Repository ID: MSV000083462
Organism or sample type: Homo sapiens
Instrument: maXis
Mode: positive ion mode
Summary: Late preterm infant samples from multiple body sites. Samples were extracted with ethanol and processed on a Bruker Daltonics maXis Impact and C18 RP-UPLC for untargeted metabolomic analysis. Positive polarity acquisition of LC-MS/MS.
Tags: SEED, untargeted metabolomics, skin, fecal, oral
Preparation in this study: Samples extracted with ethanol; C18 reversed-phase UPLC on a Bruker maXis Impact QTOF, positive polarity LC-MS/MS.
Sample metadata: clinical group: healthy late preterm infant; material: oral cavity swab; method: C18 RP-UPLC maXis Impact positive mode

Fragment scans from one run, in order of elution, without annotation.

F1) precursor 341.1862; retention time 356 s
105.031 100
163.072 82
341.186 30
285.123 6
164.077 6
106.034 5
107.083 4
133.060 4
161.057 4
269.129 3
149.056 3
95.049 3
137.095 3
109.100 3

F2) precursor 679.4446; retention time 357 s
679.445 100
365.127 58
337.098 27
366.131 13
363.114 7
367.200 5
338.100 5
335.215 4
677.428 3
364.113 2

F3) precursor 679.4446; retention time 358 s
679.446 100
365.129 55
337.098 24
366.131 13
367.202 7
338.101 4
363.111 4
335.212 3
365.217 2
365.186 2
677.416 2
677.385 2
227.124 2

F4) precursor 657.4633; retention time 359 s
338.101 100
339.104 88
619.214 80
337.096 58
340.106 54
469.037 37
227.123 31
620.215 16
117.089 14
189.106 13
149.057 12
469.235 11
125.094 11
637.221 10
369.185 9
397.212 9
415.221 8
228.126 7
345.161 7
341.110 7
470.232 7
347.177 6
470.052 6
389.080 5
153.087 5
341.181 5
621.315 5
451.033 5

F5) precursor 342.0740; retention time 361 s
105.031 100
149.056 61
283.020 19
150.981 18
238.995 17
212.980 16
195.006 10
163.072 9
168.991 9
106.035 9
230.989 6
95.047 6
150.060 5
265.007 4
77.038 4
194.970 4
176.996 3

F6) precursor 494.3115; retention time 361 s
334.088 100
149.056 74
105.031 48
475.094 31
184.069 21
335.091 14
371.071 14
215.017 13
285.058 11
476.098 11
389.081 10
150.060 9
197.007 8
267.047 7
106.035 4
178.997 4
345.056 4
273.071 3
372.074 3

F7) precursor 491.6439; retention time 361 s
334.088 100
149.056 63
105.031 42
475.094 29
335.091 13
371.071 12
215.017 11
285.057 10
389.081 10
184.069 9
476.098 9
197.008 7
150.059 6
267.048 6
178.997 4
106.035 3
345.056 3

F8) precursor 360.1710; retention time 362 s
149.056 100
105.031 26
150.060 11

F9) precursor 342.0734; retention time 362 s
105.031 100
149.056 62
238.993 20
283.019 18
150.980 18
212.979 17
195.006 11
168.991 9
106.034 9
163.071 8
230.988 6
95.047 5
150.059 5
265.005 5
194.967 4
176.995 4
77.037 3

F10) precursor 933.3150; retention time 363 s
619.208 100
620.211 35
637.218 11
621.209 11
469.034 8
638.220 4

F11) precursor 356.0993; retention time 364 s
149.056 100
105.031 44
215.016 10
197.006 5
311.071 5
150.059 4
178.996 3
285.056 3

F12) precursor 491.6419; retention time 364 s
334.087 100
149.055 69
105.031 47
475.093 28
371.070 13
215.016 12
335.090 12
389.080 11
285.056 9
476.096 8
150.059 7
197.007 7
267.046 7
106.034 4
178.997 4
345.055 4
273.070 3

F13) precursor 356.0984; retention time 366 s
149.055 100
105.030 47
215.016 12
311.070 5
197.006 5
285.057 4
95.047 3

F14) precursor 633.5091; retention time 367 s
149.055 100
337.093 29
281.238 25
299.250 16
263.228 15
150.059 12
245.219 11
317.126 10
105.031 6
111.114 5
155.138 5
338.098 5
165.122 5
282.242 4
279.223 4
334.087 4
155.102 4
179.139 4
300.250 4
141.122 3
121.097 3
253.243 3
163.142 3
315.115 3
227.121 3
318.133 3
319.180 3

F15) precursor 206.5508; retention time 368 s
105.032 100
197.006 64
95.046 20
160.987 20
178.998 18
150.980 13
168.991 13
77.037 10
116.997 8
106.033 6
149.054 4
103.052 4

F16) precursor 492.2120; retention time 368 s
334.086 100
149.055 88
105.030 54
475.091 32
371.069 16
215.016 15
285.055 15
389.079 12
184.067 12
335.088 11
476.092 9
267.044 8
150.058 8
197.006 7
273.070 5
106.035 4
104.103 3
345.053 3

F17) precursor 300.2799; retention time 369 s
300.280 100
104.067 26
105.030 10
215.016 4
95.082 3
81.068 2
149.057 2
58.065 2
107.081 2
95.047 2
105.069 2
93.067 2
285.058 2
167.101 2
109.099 2

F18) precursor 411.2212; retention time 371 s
411.221 100
149.054 26
105.029 17
133.058 12
197.005 11
215.021 7
335.172 7
163.068 7
147.111 6
145.098 5
245.063 5

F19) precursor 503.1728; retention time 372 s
149.054 100
105.030 12
150.058 10
193.079 4
282.073 3

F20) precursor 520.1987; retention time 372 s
184.067 100
149.054 98
105.030 12
150.057 10
193.079 7
185.070 7
337.116 4
337.263 4
124.996 4

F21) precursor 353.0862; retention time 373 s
233.070 100
261.210 13
149.127 10
105.030 10
107.081 10
135.113 7
234.073 7
93.066 7
95.082 6
149.056 6
121.096 6
173.126 6
121.021 5
128.139 5
215.015 5
81.068 5
145.094 4
296.248 4
243.201 4
131.082 4
119.082 4
147.110 4
197.004 3
285.057 3
229.065 3
267.047 3
117.061 3
159.111 3

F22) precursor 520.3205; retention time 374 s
184.067 100
149.055 13
185.070 6
124.995 4

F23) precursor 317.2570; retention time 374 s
149.055 100
105.030 40
150.058 10
95.082 4
109.097 4
106.033 4

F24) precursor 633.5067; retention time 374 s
299.247 100
281.238 65
149.054 33
263.228 31
279.222 23
300.250 20
245.217 19
155.138 18
141.122 16
253.244 15
282.240 13
97.097 11
297.231 10
151.108 9
165.121 8
337.092 8
123.113 7
317.258 7
125.128 7
179.136 7
111.113 6
137.126 6
95.082 6
264.233 6
109.097 6
161.127 6
179.173 6
280.227 6

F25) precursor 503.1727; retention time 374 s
149.054 100
361.261 32
105.030 27
163.070 12
150.059 10
373.211 9
282.073 8
501.316 8
362.262 7
105.066 6
501.272 6
121.096 5
133.097 5
285.052 5
99.041 4
107.081 4
203.171 4
119.081 4
215.012 4
93.065 3
355.200 3
193.083 3
261.097 3
117.066 3
129.049 3

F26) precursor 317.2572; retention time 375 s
149.054 100
105.030 38
150.058 11

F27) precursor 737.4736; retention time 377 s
737.473 100
734.298 9
674.273 4
735.357 3
735.283 2
735.419 2
367.136 2
423.217 2
149.054 2
337.093 2
163.069 2
614.259 2
231.051 2
125.088 1
675.278 1
423.162 1
421.206 1
149.127 1
337.226 1
366.140 1
227.120 1
397.108 1
434.202 1
184.067 1
245.068 1
673.290 1
365.125 1
734.396 1

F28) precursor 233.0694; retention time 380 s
101.020 100
215.012 16
105.030 13
233.067 12
73.026 11
197.003 10
156.977 9
138.967 6
192.992 6
146.989 5

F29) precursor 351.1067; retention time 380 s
351.106 100
105.031 11
215.014 8
151.105 7
119.046 6
109.097 6
149.054 5
95.083 5
277.205 5
107.081 5
233.067 5
349.182 4
163.070 4
285.058 4
261.091 4
311.184 4
165.122 4
229.064 4
247.077 4
79.052 3
267.041 3
197.006 3
145.097 3

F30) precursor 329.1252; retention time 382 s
149.054 100
163.069 84
119.045 63
105.030 30
164.073 9
150.057 7
120.048 4
91.050 4

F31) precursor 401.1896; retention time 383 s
401.190 100
345.131 38
149.054 15
105.030 12
215.012 9
346.132 8
289.069 7
271.062 6
399.295 5
163.069 3
275.138 3
178.997 3
106.032 2
311.177 2
217.069 2
267.036 2

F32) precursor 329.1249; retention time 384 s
149.054 100
163.069 77
119.044 52
105.029 29
164.073 8
150.058 5
120.047 3

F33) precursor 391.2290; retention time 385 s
391.229 100
163.068 13
105.031 7
149.053 7
287.175 6
215.014 4
389.216 3
261.166 3
305.189 3
247.076 3

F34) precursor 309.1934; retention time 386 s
193.114 100
123.038 12
194.118 11
165.084 4
105.029 3

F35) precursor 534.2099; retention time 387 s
149.053 100
150.057 11
105.029 10
193.078 9
351.128 3
278.070 3

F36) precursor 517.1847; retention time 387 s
149.053 100
105.029 12
150.057 11
193.078 5

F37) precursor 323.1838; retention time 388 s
136.994 100
155.004 13
109.000 11
211.064 4

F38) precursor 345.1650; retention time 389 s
345.165 100
105.029 64
163.069 57
289.105 44
233.045 21
215.034 13
164.071 6
106.031 6
290.109 5
285.028 4
210.959 3
228.969 2
95.045 2
77.035 2
158.976 2

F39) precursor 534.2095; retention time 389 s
149.053 100
150.056 11
105.029 11
193.078 10
113.055 4

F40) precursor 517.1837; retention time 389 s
149.053 100
105.029 14
150.057 11
193.078 8
233.068 4
113.055 3

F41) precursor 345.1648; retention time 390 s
105.029 100
163.068 72
345.165 39
289.106 19
233.043 10
164.072 9
106.033 7
215.034 5
290.108 4

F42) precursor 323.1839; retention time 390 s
136.994 100
155.004 15
109.001 11
211.061 4
156.981 3
215.016 3
138.972 3

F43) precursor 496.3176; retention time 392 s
184.065 100
104.102 22
496.318 19
185.068 10
124.994 7
261.100 5
86.094 4
258.099 4
478.309 4

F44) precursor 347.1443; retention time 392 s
291.083 100
235.024 70
347.143 59
155.061 46
105.029 17
215.012 16
163.068 13
149.050 10
292.089 7
345.167 5
160.953 4
178.964 4

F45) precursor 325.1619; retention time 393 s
156.982 100
138.973 61
98.979 33
110.979 18
136.994 8
215.014 7
105.029 6
213.041 5
197.005 4
174.992 4

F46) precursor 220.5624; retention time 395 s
215.013 100
105.030 94
197.003 65
150.977 43
178.994 32
168.986 20
160.984 16
95.045 13
77.036 10
216.017 7
209.018 6
151.980 5
214.978 5
198.004 5
212.971 4
148.979 4
183.997 4
116.996 3
106.032 3
132.967 3
147.977 3

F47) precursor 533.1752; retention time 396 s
503.113 100
105.029 96
362.111 76
163.068 74
504.117 31
215.013 13
521.123 12
363.114 11
399.093 10
164.071 9
106.032 8
197.003 8
505.118 6
359.063 5
178.993 4
522.126 4

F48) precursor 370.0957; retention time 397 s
105.029 100
163.068 37
253.003 17
209.015 14
106.032 9
150.978 6
212.974 5
95.045 5
164.071 5
357.025 3
168.986 3

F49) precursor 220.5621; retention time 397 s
215.012 100
105.030 90
197.003 73
150.977 47
178.993 41
95.045 28
168.986 20
160.983 18
216.016 12
77.036 8
106.032 7
132.967 6
212.971 5
148.982 4
151.979 4
182.966 4
154.974 4
198.007 4
209.018 4
191.004 4

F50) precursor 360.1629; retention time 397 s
105.029 100
163.068 85
215.012 12
197.003 8
164.071 7
106.032 6
178.993 4

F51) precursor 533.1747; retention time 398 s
105.028 100
503.112 83
163.068 68
362.111 58
504.117 27
215.012 14
521.122 12
399.092 11
164.071 9
197.002 8
106.031 8
363.114 7
505.117 6
178.993 5
359.060 5
522.125 3
